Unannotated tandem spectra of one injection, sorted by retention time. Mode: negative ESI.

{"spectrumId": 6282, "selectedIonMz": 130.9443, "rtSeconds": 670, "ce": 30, "mz": [100.9332,119.6538], "int": [100,45]}

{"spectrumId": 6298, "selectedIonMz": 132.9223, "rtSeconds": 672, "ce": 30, "mz": [110.1306], "int": [100]}

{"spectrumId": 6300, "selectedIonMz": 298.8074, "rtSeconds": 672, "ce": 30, "mz": [126.9047], "int": [100]}

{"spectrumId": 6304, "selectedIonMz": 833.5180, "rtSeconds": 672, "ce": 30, "mz": [833.5161], "int": [100]}

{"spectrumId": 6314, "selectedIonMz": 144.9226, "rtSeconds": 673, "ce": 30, "mz": [100.9328], "int": [100]}

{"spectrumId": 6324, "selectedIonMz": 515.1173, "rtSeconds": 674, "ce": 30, "mz": [191.0541,216.8230], "int": [100,24]}

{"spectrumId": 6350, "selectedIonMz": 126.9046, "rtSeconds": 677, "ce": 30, "mz": [126.9048], "int": [100]}

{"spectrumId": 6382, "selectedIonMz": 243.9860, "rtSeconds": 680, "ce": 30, "mz": [241.0119], "int": [100]}

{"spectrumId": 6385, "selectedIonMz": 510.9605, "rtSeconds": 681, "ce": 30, "mz": [269.6092,431.0089], "int": [77,100]}

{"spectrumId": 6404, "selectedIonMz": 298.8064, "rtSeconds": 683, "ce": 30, "mz": [126.9041], "int": [100]}

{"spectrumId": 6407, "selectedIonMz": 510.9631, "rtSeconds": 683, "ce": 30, "mz": [415.9840,431.0070], "int": [25,100]}

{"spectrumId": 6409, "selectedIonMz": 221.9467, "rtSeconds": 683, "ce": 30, "mz": [101.9394], "int": [100]}

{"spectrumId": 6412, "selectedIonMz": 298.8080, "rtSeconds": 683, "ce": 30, "mz": [126.9050], "int": [100]}

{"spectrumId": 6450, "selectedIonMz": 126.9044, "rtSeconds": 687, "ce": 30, "mz": [126.9050], "int": [100]}

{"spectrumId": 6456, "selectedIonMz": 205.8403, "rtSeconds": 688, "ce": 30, "mz": [125.8715], "int": [100]}

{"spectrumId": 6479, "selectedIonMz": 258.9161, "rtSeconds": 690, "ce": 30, "mz": [102.9485], "int": [100]}

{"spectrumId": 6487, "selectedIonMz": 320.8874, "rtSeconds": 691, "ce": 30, "mz": [146.9612], "int": [100]}

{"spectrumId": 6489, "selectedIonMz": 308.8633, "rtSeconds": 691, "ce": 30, "mz": [130.8870], "int": [100]}

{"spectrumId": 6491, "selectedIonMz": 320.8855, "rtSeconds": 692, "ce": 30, "mz": [146.9600], "int": [100]}

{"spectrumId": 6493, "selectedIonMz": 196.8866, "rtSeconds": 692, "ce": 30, "mz": [152.8956,154.1740], "int": [100,32]}

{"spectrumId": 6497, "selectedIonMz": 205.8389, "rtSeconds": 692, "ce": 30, "mz": [125.8733], "int": [100]}

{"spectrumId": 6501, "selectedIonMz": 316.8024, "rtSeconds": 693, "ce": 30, "mz": [126.8795], "int": [100]}

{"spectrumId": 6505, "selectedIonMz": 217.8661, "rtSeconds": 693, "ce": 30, "mz": [127.8699,128.8783], "int": [78,100]}

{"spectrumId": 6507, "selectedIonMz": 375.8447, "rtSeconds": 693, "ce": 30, "mz": [173.8690], "int": [100]}

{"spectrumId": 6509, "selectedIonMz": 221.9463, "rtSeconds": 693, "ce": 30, "mz": [101.9408], "int": [100]}

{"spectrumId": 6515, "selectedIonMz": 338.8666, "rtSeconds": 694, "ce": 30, "mz": [102.9476,130.8875], "int": [100,81]}

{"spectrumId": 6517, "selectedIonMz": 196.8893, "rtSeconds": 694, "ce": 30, "mz": [152.8941], "int": [100]}

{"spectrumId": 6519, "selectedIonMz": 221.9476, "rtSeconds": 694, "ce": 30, "mz": [101.9408,168.8633], "int": [100,71]}

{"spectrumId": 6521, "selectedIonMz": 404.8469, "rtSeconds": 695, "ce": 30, "mz": [102.9487], "int": [100]}

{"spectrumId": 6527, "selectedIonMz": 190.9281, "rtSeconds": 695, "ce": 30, "mz": [100.9319,102.9478], "int": [37,100]}

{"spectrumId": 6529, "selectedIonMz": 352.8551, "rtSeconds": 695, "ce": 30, "mz": [127.0384], "int": [100]}

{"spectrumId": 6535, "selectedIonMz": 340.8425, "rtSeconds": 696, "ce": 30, "mz": [102.9490,149.2656,159.2842], "int": [100,30,24]}

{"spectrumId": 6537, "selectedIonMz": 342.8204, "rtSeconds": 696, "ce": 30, "mz": [152.8954,208.8402], "int": [100,50]}

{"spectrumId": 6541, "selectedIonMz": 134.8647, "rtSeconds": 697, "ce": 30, "mz": [129.7920], "int": [100]}

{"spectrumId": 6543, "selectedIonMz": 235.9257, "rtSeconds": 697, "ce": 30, "mz": [101.9406,102.9488], "int": [100,83]}

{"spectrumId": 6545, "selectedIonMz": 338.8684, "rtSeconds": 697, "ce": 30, "mz": [102.9470,146.9394], "int": [100,57]}

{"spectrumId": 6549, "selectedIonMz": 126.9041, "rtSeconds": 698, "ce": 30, "mz": [126.9052], "int": [100]}

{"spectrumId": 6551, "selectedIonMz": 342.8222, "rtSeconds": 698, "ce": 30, "mz": [106.0686,152.8942,199.9721,259.2883], "int": [14,100,14,17]}

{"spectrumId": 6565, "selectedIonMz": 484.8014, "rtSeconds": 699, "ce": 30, "mz": [146.9379], "int": [100]}

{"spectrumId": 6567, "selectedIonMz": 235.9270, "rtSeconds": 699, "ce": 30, "mz": [101.9394], "int": [100]}

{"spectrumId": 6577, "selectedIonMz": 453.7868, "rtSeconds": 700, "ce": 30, "mz": [173.8716,217.8605], "int": [78,100]}

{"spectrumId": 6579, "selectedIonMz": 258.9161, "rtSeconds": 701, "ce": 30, "mz": [102.9482], "int": [100]}

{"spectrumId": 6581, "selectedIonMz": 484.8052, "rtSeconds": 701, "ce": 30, "mz": [146.9379,218.8695], "int": [100,46]}

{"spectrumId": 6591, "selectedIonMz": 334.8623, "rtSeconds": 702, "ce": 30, "mz": [100.9529,102.9475], "int": [100,67]}

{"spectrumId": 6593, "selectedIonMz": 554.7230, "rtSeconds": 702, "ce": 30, "mz": [352.7975,364.8052], "int": [100,39]}

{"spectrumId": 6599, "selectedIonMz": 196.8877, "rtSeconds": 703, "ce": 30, "mz": [152.8953], "int": [100]}

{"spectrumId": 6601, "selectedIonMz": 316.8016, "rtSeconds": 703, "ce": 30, "mz": [126.8807], "int": [100]}

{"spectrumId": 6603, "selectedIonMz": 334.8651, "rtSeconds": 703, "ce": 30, "mz": [102.9476], "int": [100]}

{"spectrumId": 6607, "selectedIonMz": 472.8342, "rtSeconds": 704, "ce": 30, "mz": [146.9391], "int": [100]}

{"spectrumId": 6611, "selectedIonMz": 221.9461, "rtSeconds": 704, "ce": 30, "mz": [101.9403], "int": [100]}

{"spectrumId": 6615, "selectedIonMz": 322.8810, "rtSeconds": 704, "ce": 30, "mz": [102.9475], "int": [100]}

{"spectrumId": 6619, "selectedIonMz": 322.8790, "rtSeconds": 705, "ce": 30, "mz": [102.9493], "int": [100]}

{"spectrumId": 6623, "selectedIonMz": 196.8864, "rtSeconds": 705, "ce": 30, "mz": [152.8951], "int": [100]}

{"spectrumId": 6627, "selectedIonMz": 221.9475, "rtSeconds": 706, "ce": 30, "mz": [101.9399], "int": [100]}

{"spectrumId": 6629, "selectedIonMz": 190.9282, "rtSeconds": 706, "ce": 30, "mz": [100.9315,102.9487], "int": [44,100]}

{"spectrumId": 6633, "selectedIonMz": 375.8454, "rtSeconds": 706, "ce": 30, "mz": [173.8684], "int": [100]}

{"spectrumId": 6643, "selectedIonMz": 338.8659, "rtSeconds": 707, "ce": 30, "mz": [239.6872], "int": [100]}

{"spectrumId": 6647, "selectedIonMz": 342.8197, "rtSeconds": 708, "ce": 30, "mz": [152.8939], "int": [100]}

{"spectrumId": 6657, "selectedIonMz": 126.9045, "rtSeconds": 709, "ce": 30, "mz": [126.9038], "int": [100]}

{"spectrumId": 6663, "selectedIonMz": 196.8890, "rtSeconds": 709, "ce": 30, "mz": [152.8952], "int": [100]}

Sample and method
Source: Ipomoea batatas
Mass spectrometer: Shimadzu LCMS-9030
Material: leaves
Method: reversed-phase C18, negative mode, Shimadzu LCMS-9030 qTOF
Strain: Atacama
Extract: 80% methanol
Run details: sample source: leaves Biological Replication; number: 4
Study: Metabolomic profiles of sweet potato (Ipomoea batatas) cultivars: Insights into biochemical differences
